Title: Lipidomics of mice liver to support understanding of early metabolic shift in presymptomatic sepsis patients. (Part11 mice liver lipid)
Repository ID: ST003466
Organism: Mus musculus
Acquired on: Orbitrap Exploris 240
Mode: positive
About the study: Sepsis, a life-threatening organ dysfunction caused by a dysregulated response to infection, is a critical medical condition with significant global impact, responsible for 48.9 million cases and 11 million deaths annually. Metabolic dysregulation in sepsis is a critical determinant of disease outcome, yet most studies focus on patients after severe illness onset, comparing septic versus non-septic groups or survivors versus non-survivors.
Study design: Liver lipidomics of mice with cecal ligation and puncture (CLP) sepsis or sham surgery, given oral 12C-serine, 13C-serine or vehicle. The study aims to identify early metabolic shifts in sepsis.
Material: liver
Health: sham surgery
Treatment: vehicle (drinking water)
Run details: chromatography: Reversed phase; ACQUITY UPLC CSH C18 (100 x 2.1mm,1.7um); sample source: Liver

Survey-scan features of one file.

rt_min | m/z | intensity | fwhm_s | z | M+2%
1.34 | 560.311 | 4.3e5 | 2 | - | -
1.34 | 360.363 | 3.8e5 | 26 | 1 | -
1.34 | 600.468 | 3.7e5 | 3 | - | -
1.34 | 684.274 | 3.6e5 | 3 | - | -
1.34 | 538.308 | 3.4e5 | 3 | - | -
1.34 | 285.221 | 3.3e5 | 3 | - | -
1.34 | 622.271 | 3.3e5 | 3 | - | -
1.34 | 357.049 | 3.2e5 | 4 | - | -
1.34 | 274.274 | 3.2e5 | 3 | - | -
1.34 | 616.287 | 3.2e5 | 3 | - | -
1.34 | 586.309 | 3.0e5 | 3 | - | -
1.35 | 515.312 | 7.4e5 | 3 | 2 | -
1.35 | 478.331 | 5.1e5 | 4 | - | -
1.35 | 602.275 | 3.8e5 | 4 | - | -
1.35 | 357.240 | 3.7e5 | 3 | - | -
1.35 | 302.305 | 3.6e5 | 3 | - | -
1.36 | 594.376 | 3.7e5 | 4 | - | -
1.37 | 449.079 | 3.0e6 | 3 | 1 | 25
1.37 | 494.137 | 2.0e6 | 3 | - | -
1.37 | 431.068 | 1.8e6 | 3 | 1 | -
1.38 | 426.358 | 1.4e6 | 2 | - | -
1.38 | 466.105 | 9.6e5 | 2 | - | -
1.40 | 639.038 | 8.4e5 | 5 | - | -
1.42 | 449.115 | 4.6e6 | 3 | 1 | -
1.42 | 207.033 | 3.9e6 | 4 | - | -
1.42 | 524.202 | 3.2e6 | 5 | 1 | -
1.42 | 462.147 | 3.1e6 | 3 | - | -
1.42 | 375.095 | 3.0e6 | 3 | - | -
1.42 | 227.040 | 2.7e6 | 3 | - | -
1.42 | 322.077 | 2.5e6 | 4 | - | -
1.42 | 226.042 | 2.4e6 | 3 | - | -
1.42 | 283.030 | 2.2e6 | 3 | - | -
1.42 | 241.074 | 1.7e6 | 5 | - | -
1.42 | 227.450 | 1.5e6 | 5 | - | -
1.42 | 250.038 | 1.4e6 | 3 | - | -
1.42 | 229.001 | 1.4e6 | 3 | - | -
1.42 | 341.108 | 1.4e6 | 5 | - | -
1.42 | 548.371 | 1.3e6 | 5 | - | -
1.42 | 285.009 | 1.1e6 | 5 | - | -
1.42 | 489.128 | 8.5e5 | 4 | - | -
